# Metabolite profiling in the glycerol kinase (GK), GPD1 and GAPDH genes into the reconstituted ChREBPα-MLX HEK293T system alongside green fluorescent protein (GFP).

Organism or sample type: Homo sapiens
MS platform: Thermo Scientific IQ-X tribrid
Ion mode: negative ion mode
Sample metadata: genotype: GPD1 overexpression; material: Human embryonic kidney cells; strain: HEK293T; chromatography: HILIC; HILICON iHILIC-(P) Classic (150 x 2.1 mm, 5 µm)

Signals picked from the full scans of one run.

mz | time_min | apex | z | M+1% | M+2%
681.752 | 15.03 | 1.3e5 | 1 | 25 | -
648.766 | 15.03 | 1.1e5 | 1 | 20 | -
701.748 | 15.03 | 9.6e4 | - | - | -
595.784 | 15.03 | 8.4e4 | - | - | -
575.788 | 15.03 | 7.7e4 | - | - | -
668.762 | 15.03 | 7.6e4 | 1 | 24 | 30
754.731 | 15.03 | 7.0e4 | 1 | 28 | -
356.375 | 15.03 | 5.8e4 | - | - | -
787.716 | 15.03 | 5.4e4 | - | - | -
409.357 | 15.03 | 4.8e4 | - | - | -
376.371 | 15.03 | 4.0e4 | - | - | -
604.809 | 15.03 | 2.6e4 | - | - | -
505.827 | 15.03 | 1.7e4 | - | - | -
383.856 | 15.05 | 2.0e5 | 1 | 20 | -
750.708 | 15.05 | 1.6e5 | - | - | -
342.883 | 15.05 | 1.5e5 | - | - | -
856.672 | 15.05 | 1.4e5 | - | - | -
636.757 | 15.05 | 1.3e5 | 1 | 25 | -
689.739 | 15.05 | 1.0e5 | 1 | 29 | -
392.881 | 15.05 | 8.8e4 | - | - | -
656.753 | 15.05 | 8.6e4 | 1 | 30 | -
709.735 | 15.05 | 8.0e4 | - | - | -
415.858 | 15.05 | 8.0e4 | - | - | -
432.873 | 15.05 | 7.3e4 | - | - | -
717.722 | 15.05 | 7.1e4 | - | - | -
742.721 | 15.05 | 7.0e4 | - | - | -
583.775 | 15.05 | 7.0e4 | - | - | -
762.718 | 15.05 | 6.4e4 | - | - | -
469.824 | 15.05 | 6.1e4 | - | - | -
498.845 | 15.05 | 5.9e4 | - | - | -
684.736 | 15.05 | 5.9e4 | - | - | -
795.703 | 15.05 | 5.4e4 | - | - | -
481.829 | 15.05 | 4.5e4 | - | - | -
417.343 | 15.05 | 3.8e4 | - | - | -
554.811 | 15.05 | 3.4e4 | - | - | -
538.837 | 15.05 | 3.3e4 | - | - | -
521.822 | 15.05 | 3.0e4 | - | - | -
790.700 | 15.05 | 2.7e4 | - | - | -
823.686 | 15.05 | 2.5e4 | - | - | -
465.834 | 15.05 | 2.4e4 | - | - | -
858.672 | 15.05 | 1.9e4 | - | - | -
399.863 | 15.05 | 1.6e4 | - | - | -
578.772 | 15.08 | 2.2e5 | - | - | -
284.898 | 15.08 | 2.0e5 | - | - | -
603.771 | 15.08 | 8.7e4 | 1 | 29 | -
664.740 | 15.08 | 8.5e4 | - | - | -
872.646 | 15.08 | 8.2e4 | - | - | -
477.811 | 15.08 | 7.5e4 | - | - | -
697.726 | 15.08 | 7.3e4 | - | - | -
591.762 | 15.08 | 6.9e4 | 1 | 47 | -
611.758 | 15.08 | 6.2e4 | - | - | -
705.713 | 15.08 | 5.8e4 | - | - | -
725.709 | 15.08 | 5.3e4 | - | - | -
758.695 | 15.08 | 4.9e4 | - | - | -
425.330 | 15.08 | 3.3e4 | - | - | -
500.824 | 15.08 | 2.8e4 | - | - | -
364.361 | 15.08 | 2.5e4 | - | - | -
286.895 | 15.08 | 1.9e4 | - | - | -
244.920 | 15.08 | 1.9e4 | - | - | -
244.891 | 15.08 | 1.6e4 | - | - | -
371.846 | 15.10 | 2.3e5 | 1 | 20 | -
660.718 | 15.10 | 2.0e5 | 1 | 20 | 20
269.901 | 15.10 | 1.7e5 | - | - | -
286.916 | 15.10 | 1.7e5 | - | - | -
391.841 | 15.10 | 1.6e5 | 1 | 19 | -
309.893 | 15.10 | 1.5e5 | - | - | -
326.909 | 15.10 | 1.1e5 | - | - | -
766.682 | 15.10 | 1.1e5 | - | - | -
652.731 | 15.10 | 9.1e4 | - | - | -
293.899 | 15.10 | 9.0e4 | - | - | -
288.896 | 15.10 | 7.6e4 | - | - | -
493.785 | 15.10 | 7.3e4 | - | - | -
485.798 | 15.10 | 7.3e4 | - | - | -
619.744 | 15.10 | 7.0e4 | - | - | -
431.831 | 15.10 | 6.9e4 | - | - | -
599.749 | 15.10 | 6.7e4 | - | - | -
253.906 | 15.10 | 6.1e4 | - | - | -
359.870 | 15.10 | 6.1e4 | - | - | -
399.830 | 15.10 | 5.9e4 | - | - | -
713.700 | 15.10 | 5.7e4 | - | - | -
700.710 | 15.10 | 5.1e4 | - | - | -
888.620 | 15.10 | 5.0e4 | - | - | -
448.847 | 15.10 | 4.9e4 | - | - | -
497.803 | 15.10 | 4.8e4 | - | - | -
680.714 | 15.10 | 4.7e4 | - | - | -
514.818 | 15.10 | 4.4e4 | - | - | -
580.771 | 15.10 | 3.5e4 | - | - | -
516.798 | 15.10 | 3.2e4 | - | - | -
702.709 | 15.10 | 3.0e4 | - | - | -
272.901 | 15.10 | 2.6e4 | - | - | -
481.808 | 15.10 | 2.5e4 | - | - | -
142.996 | 15.10 | 2.3e4 | - | - | -
537.796 | 15.10 | 2.2e4 | - | - | -
204.925 | 15.10 | 2.1e4 | - | - | -
243.922 | 15.10 | 2.1e4 | - | - | -
372.348 | 15.10 | 1.8e4 | - | - | -
594.746 | 15.13 | 1.9e5 | - | - | -
440.802 | 15.13 | 1.8e5 | 1 | 40 | 10
676.691 | 15.13 | 1.4e5 | - | - | -
220.944 | 15.13 | 1.4e5 | - | - | -
